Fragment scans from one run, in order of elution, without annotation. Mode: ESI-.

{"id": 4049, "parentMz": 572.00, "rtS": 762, "peak_list": [[572.0000,100]]}

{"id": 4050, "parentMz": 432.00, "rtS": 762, "peak_list": [[432.0000,100]]}

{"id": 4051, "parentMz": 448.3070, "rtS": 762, "peak_list": [[448.3070,100]]}

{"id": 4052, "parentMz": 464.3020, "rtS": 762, "peak_list": [[464.3020,100]]}

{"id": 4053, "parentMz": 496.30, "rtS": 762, "peak_list": [[496.3000,100],[79.9580,1]]}

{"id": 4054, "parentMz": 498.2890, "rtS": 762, "peak_list": [[498.2890,100]]}

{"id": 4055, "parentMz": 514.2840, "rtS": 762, "peak_list": [[514.2840,100]]}

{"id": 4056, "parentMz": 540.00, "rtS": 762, "peak_list": [[540.0000,100],[124.0070,1]]}

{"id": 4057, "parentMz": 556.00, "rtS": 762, "peak_list": [[556.0000,100]]}

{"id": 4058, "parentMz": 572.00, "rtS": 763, "peak_list": [[572.0000,100]]}

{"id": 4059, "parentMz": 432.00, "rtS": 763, "peak_list": [[432.0000,100]]}

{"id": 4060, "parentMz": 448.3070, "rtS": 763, "peak_list": [[448.3070,100]]}

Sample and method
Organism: Mus musculus
Instrument: Thermo TSQ Quantiva
Sample: genotype: wild type (TCF7L2 LoxP/LoxP control); treatment: choline-deficient high-fat diet (CDAHFD) for 8 weeks; material: Gallbladder; method: bile acid analysis, targeted LC-MS
Title: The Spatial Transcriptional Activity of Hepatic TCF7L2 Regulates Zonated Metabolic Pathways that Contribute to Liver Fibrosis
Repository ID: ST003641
